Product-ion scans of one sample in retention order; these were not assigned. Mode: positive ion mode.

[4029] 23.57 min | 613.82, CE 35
"mz","Relative intensity"
"446.236","596"
"494.049","352"
"498.124","1000"
"514.977","744"
"518.128","331"
"567.988","208"
"576.955","544"
"577.661","292"

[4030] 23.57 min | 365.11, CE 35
"mz","Relative intensity"
"203.030","106"
"245.036","73"
"293.257","51"
"295.044","59"
"305.195","1000"
"306.099","48"
"319.018","66"
"320.870","47"
"347.256","784"
"348.236","48"

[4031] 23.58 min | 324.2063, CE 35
"mz","Relative intensity"
"268.285","249"
"269.153","1000"
"271.025","20"
"288.931","124"

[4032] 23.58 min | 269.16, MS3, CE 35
"mz","Relative intensity"
"212.094","281"
"213.138","1000"
"253.179","126"

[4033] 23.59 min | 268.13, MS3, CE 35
"mz","Relative intensity"
"212.098","1000"
"213.085","27"

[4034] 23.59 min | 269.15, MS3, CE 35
"mz","Relative intensity"
"212.029","352"
"213.152","1000"
"253.265","53"

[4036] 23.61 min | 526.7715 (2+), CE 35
"mz","Relative intensity"
"203.212","219"
"223.341","31"
"251.239","100"
"399.402","37"
"460.646","51"
"464.363","36"
"474.433","221"
"483.241","29"
"507.937","47"
"509.447","32"
"517.843","298"
"518.490","159"
"713.511","31"
"751.424","63"
"785.568","57"
"786.444","37"
"802.420","152"
"803.236","34"
"823.542","28"
"850.472","1000"
"851.450","272"
"915.663","48"

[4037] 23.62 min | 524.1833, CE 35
"mz","Relative intensity"
"162.909","235"
"181.967","665"
"302.326","43"
"306.895","191"
"324.700","1000"
"342.096","125"
"342.863","193"
"344.010","194"
"479.003","789"
"480.116","288"
"505.272","161"
"506.016","265"

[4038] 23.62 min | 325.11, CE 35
"mz","Relative intensity"
"213.208","64"
"268.250","534"
"269.249","1000"
"289.069","80"
"307.208","103"

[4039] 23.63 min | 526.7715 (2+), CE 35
"mz","Relative intensity"
"203.278","169"
"223.348","129"
"302.394","230"
"303.441","42"
"353.802","47"
"361.499","92"
"426.060","52"
"474.957","63"
"518.143","289"
"519.010","98"
"583.084","68"
"606.683","59"
"675.731","67"
"734.630","183"
"785.102","169"
"802.535","165"
"804.081","245"
"832.714","88"
"850.528","1000"
"851.500","399"
"852.646","82"
"915.443","107"

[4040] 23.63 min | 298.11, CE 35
"mz","Relative intensity"
"166.099","1000"
"279.694","24"

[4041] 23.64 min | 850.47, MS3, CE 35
"mz","Relative intensity"
"335.024","166"
"339.254","102"
"361.281","61"
"373.258","50"
"379.543","63"
"576.408","114"
"582.344","172"
"583.207","75"
"594.428","134"
"606.561","120"
"609.623","83"
"706.497","154"
"713.573","69"
"715.339","63"
"723.748","124"
"735.616","98"
"741.601","146"
"804.438","77"
"805.779","119"
"814.617","128"
"832.505","1000"
"833.572","455"

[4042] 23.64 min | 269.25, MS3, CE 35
"mz","Relative intensity"
"212.185","259"
"213.090","1000"
"253.159","244"

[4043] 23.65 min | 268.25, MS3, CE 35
"mz","Relative intensity"
"212.083","1000"
"213.049","91"
"252.142","100"

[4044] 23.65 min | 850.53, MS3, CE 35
"mz","Relative intensity"
"293.230","116"
"344.200","94"
"361.296","280"
"379.321","304"
"396.287","175"
"472.506","91"
"536.330","140"
"582.464","352"
"593.514","101"
"594.356","76"
"615.535","68"
"621.352","76"
"651.458","96"
"695.472","81"
"717.759","121"
"722.603","250"
"733.414","155"
"804.396","139"
"815.539","252"
"822.661","213"
"832.592","1000"
"833.379","725"

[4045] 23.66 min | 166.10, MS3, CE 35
"mz","Relative intensity"
"109.046","39"
"148.946","1000"

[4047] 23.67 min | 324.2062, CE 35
"mz","Relative intensity"
"212.143","30"
"268.119","1000"

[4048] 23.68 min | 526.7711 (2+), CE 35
"mz","Relative intensity"
"203.078","236"
"223.231","92"
"251.123","101"
"424.865","65"
"425.856","79"
"460.583","35"
"470.304","60"
"474.271","179"
"474.890","129"
"483.417","44"
"517.832","213"
"518.456","53"
"600.550","48"
"674.283","35"
"751.538","129"
"785.337","133"
"802.488","206"
"832.716","136"
"850.520","1000"
"851.550","481"
"915.622","57"
"916.560","53"

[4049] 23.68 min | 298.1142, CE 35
"mz","Relative intensity"
"166.058","1000"

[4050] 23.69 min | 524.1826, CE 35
"mz","Relative intensity"
"166.921","84"
"181.993","799"
"234.956","96"
"271.051","97"
"324.403","177"
"325.128","1000"
"343.187","337"
"451.873","472"
"467.820","91"
"505.568","232"
"515.584","301"

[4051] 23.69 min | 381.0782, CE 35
"mz","Relative intensity"
"203.171","146"
"213.118","896"
"251.215","636"
"332.151","275"
"339.805","527"
"363.207","1000"
"365.088","856"

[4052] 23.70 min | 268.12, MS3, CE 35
"mz","Relative intensity"
"212.108","1000"
"252.205","44"

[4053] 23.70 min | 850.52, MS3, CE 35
"mz","Relative intensity"
"302.277","94"
"316.229","99"
"361.338","447"
"379.209","76"
"427.275","68"
"463.467","72"
"465.206","85"
"472.480","103"
"555.170","90"
"571.695","99"
"582.444","286"
"583.373","79"
"600.400","200"
"606.479","84"
"704.375","80"
"713.731","81"
"723.445","65"
"734.440","67"
"748.494","88"
"815.564","309"
"832.447","931"
"833.534","1000"

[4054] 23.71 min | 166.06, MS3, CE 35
"mz","Relative intensity"
"109.880","36"
"134.750","21"
"148.952","1000"

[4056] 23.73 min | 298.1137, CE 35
"mz","Relative intensity"
"166.026","1000"

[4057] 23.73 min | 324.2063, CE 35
"mz","Relative intensity"
"212.171","28"
"268.117","1000"

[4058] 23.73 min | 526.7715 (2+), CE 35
"mz","Relative intensity"
"203.144","149"
"250.998","70"
"408.551","55"
"416.961","51"
"424.940","82"
"454.179","45"
"465.169","40"
"474.518","87"
"483.441","37"
"518.058","189"
"547.349","34"
"584.491","52"
"600.301","46"
"751.398","106"
"785.500","77"
"802.368","173"
"803.434","110"
"832.477","129"
"833.456","52"
"850.492","1000"
"851.561","355"
"915.632","50"

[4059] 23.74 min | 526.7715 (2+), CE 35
"mz","Relative intensity"
"203.114","226"
"223.047","37"
"251.085","77"
"302.056","38"
"401.849","36"
"425.199","50"
"425.894","76"
"460.513","54"
"474.391","305"
"483.719","35"
"517.808","95"
"518.492","75"
"751.610","55"
"752.487","61"
"785.514","80"
"802.428","178"
"803.598","51"
"833.623","43"
"850.527","1000"
"851.645","508"
"852.486","106"
"1050.338","36"

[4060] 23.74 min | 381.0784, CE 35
"mz","Relative intensity"
"123.080","95"
"129.098","633"
"227.978","394"
"310.320","611"
"341.955","1000"
"363.149","699"

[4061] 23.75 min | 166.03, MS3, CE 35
"mz","Relative intensity"
"108.955","113"
"149.046","1000"

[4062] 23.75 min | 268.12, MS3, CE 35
"mz","Relative intensity"
"184.142","37"
"212.057","1000"
"252.195","39"

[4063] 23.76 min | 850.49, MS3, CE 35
"mz","Relative intensity"
"240.323","191"
"258.193","164"
"302.254","40"
"323.647","46"
"344.340","55"
"480.193","112"
"483.572","83"
"582.502","214"
"589.834","127"
"609.626","87"
"618.151","55"
"691.535","194"
"704.470","36"
"713.649","66"
"722.570","281"
"733.351","63"
"735.323","309"
"752.904","54"
"814.379","91"
"822.641","63"
"832.629","1000"
"833.506","911"

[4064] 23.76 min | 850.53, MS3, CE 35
"mz","Relative intensity"
"258.185","278"
"472.307","186"
"490.304","511"
"576.349","417"
"582.647","771"
"600.391","766"
"609.506","289"
"675.689","234"
"695.500","198"
"717.511","446"
"723.469","246"
"733.858","325"
"777.850","318"
"804.223","295"
"814.083","340"
"832.559","1000"
"833.667","420"
"834.639","492"

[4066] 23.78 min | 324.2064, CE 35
"mz","Relative intensity"
"212.174","36"
"268.188","1000"

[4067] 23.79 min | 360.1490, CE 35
"mz","Relative intensity"
"224.192","69"
"229.115","37"
"231.055","85"
"325.373","47"
"335.299","141"
"342.035","116"
"342.904","1000"
"343.974","27"
"354.425","214"

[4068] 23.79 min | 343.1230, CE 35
"mz","Relative intensity"
"162.895","106"
"167.382","56"
"304.675","383"
"306.535","30"
"324.890","1000"

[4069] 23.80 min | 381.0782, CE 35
"mz","Relative intensity"
"169.125","323"
"339.863","255"
"344.977","540"
"349.419","1000"
"362.813","215"

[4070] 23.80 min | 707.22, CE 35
"mz","Relative intensity"
"365.057","1000"
"365.665","186"
"398.103","269"
"442.309","201"
"580.886","59"
"668.798","458"
"689.181","227"

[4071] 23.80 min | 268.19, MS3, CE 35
"mz","Relative intensity"
"212.052","1000"
"252.226","61"

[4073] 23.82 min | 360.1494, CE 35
"mz","Relative intensity"
"166.914","95"
"272.338","136"
"314.213","255"
"325.055","255"
"329.190","608"
"342.387","240"
"343.047","1000"
"344.331","118"

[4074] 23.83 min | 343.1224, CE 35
"mz","Relative intensity"
"162.968","283"
"180.879","771"
"288.910","294"
"296.839","226"
"306.023","943"
"325.043","1000"

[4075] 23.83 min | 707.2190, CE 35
"mz","Relative intensity"
"210.162","146"
"365.346","1000"
"585.376","153"
"653.065","66"
"670.644","220"

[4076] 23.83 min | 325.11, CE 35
"mz","Relative intensity"
"212.039","62"
"258.993","33"
"268.168","730"
"269.233","1000"
"271.263","27"
"288.891","84"
"307.242","30"

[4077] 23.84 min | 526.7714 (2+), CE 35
"mz","Relative intensity"
"203.127","275"
"251.681","194"
"302.410","59"
"365.351","62"
"425.273","98"
"474.676","172"
"518.027","124"
"584.286","94"
"600.488","59"
"733.810","41"
"751.597","80"
"752.484","43"
"762.630","75"
"784.972","42"
"802.573","289"
"803.543","44"
"811.873","69"
"833.447","42"
"837.873","70"
"850.500","1000"
"851.688","528"
"852.674","157"

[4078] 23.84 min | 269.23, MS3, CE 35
"mz","Relative intensity"
"212.315","384"
"213.154","1000"
"253.302","194"

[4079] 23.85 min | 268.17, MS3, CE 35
"mz","Relative intensity"
"184.284","33"
"212.044","1000"
"213.218","28"
"252.202","90"
"260.012","24"

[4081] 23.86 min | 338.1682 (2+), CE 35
"mz","Relative intensity"
"148.061","118"
"277.197","29"
"320.274","27"
"329.207","271"
"399.266","72"
"528.372","1000"

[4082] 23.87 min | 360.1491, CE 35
"mz","Relative intensity"
"162.966","26"
"185.060","30"
"232.289","151"
"270.291","26"
"271.330","65"
"285.258","24"
"318.975","38"
"325.057","115"
"330.925","36"
"334.669","24"
"335.727","95"
"342.397","1000"
"343.225","958"
"350.319","158"

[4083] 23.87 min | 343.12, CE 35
"mz","Relative intensity"
"163.015","39"
"279.211","76"
"307.247","169"
"309.156","72"
"324.895","1000"

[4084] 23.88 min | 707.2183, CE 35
"mz","Relative intensity"
"198.001","88"
"215.606","93"
"365.307","1000"
"420.113","53"

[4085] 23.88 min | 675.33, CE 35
"mz","Relative intensity"
"241.261","60"
"251.007","74"
"259.203","23"
"269.202","29"
"381.300","53"
"399.328","88"
"469.434","51"
"483.435","69"
"500.466","22"
"504.381","37"
"511.500","316"
"528.475","622"
"529.392","238"
"536.834","33"
"546.459","743"
"594.068","66"
"615.628","57"
"616.584","189"
"640.590","42"
"657.527","171"
"658.420","1000"
"659.355","229"

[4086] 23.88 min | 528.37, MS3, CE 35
"mz","Relative intensity"
"227.043","27"
"269.092","66"
"286.248","191"
"340.456","36"
"354.208","41"
"371.373","344"
"381.276","29"
"382.072","49"
"386.785","31"
"399.198","1000"
"469.117","25"
"483.398","31"
"484.430","22"
"500.300","227"
"510.354","32"
"511.429","228"

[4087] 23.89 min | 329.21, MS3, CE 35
"mz","Relative intensity"
"130.117","97"
"259.214","586"
"277.255","182"
"306.098","451"
"320.176","1000"

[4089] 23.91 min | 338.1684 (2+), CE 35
"mz","Relative intensity"
"130.046","21"
"148.037","259"
"277.188","25"
"320.052","49"
"329.195","238"
"399.428","80"
"528.442","1000"

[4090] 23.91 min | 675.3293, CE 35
"mz","Relative intensity"
"241.165","33"
"259.245","23"
"261.005","23"
"269.291","38"
"286.180","26"
"382.693","54"
"396.950","30"
"399.348","107"
"417.423","31"
"483.528","20"
"500.352","102"
"511.330","198"
"528.382","545"
"529.456","111"
"530.468","20"
"545.831","24"
"546.478","220"
"547.501","42"
"640.316","41"
"657.664","219"
"658.427","1000"
"659.557","56"

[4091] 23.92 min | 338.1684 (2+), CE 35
"mz","Relative intensity"
"130.005","37"
"147.941","216"
"277.294","21"
"320.126","32"
"320.855","54"
"329.348","375"
"399.227","103"
"400.266","28"
"528.388","1000"
"529.371","377"

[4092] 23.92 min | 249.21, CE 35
"mz","Relative intensity"
"114.120","33"
"172.953","1000"
"175.048","82"
"192.213","24"
"203.007","51"
"228.760","23"
"231.022","258"

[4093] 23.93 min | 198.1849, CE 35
"mz","Relative intensity"
"71.021","146"
"81.041","613"
"82.905","736"
"92.965","491"
"95.042","389"
"96.906","1000"
"100.001","408"
"106.895","448"
"110.113","168"
"114.129","509"
"120.919","826"
"125.035","242"
"128.154","470"
"135.052","144"
"138.125","159"
"139.143","145"
"141.922","172"
"156.872","578"
"163.060","488"
"170.047","499"
"171.169","175"
"180.030","503"

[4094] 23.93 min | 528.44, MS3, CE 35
"mz","Relative intensity"
"241.236","42"
"269.318","96"
"286.198","106"
"303.269","26"
"354.259","25"
"371.304","380"
"381.420","131"
"382.374","89"
"398.741","64"
"399.398","1000"
"500.441","427"
"510.485","83"
"511.496","292"

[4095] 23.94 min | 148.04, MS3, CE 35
"mz","Relative intensity"
"102.092","154"
"129.959","1000"

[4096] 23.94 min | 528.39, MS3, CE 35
"mz","Relative intensity"
"227.158","28"
"241.249","29"
"269.160","65"
"286.221","215"
"354.281","32"
"371.322","381"
"381.283","102"
"382.235","100"
"383.296","21"
"399.325","1000"
"400.341","78"
"469.298","25"
"484.485","36"
"500.438","589"
"501.436","34"
"510.413","26"
"511.355","257"

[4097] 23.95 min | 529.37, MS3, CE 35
"mz","Relative intensity"
"157.097","48"
"252.413","26"
"286.202","104"
"287.328","145"
"304.361","80"
"354.432","38"
"371.147","39"
"372.393","245"
"381.502","40"
"382.354","161"
"383.359","76"
"398.198","29"
"399.523","78"
"400.358","1000"
"470.512","63"
"501.505","411"
"511.513","120"
"512.421","370"

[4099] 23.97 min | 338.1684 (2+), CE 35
"mz","Relative intensity"
"129.961","31"
"147.933","194"
"259.046","22"
"277.123","23"
"320.209","45"
"329.240","243"
"399.349","92"
"528.343","1000"

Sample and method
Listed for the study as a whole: food metagenome, blank sample
Mass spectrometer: LTQ-FT (Thermo Fisher Scientific)
Sample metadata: food: Liquid milk; organism: food metagenome
Title: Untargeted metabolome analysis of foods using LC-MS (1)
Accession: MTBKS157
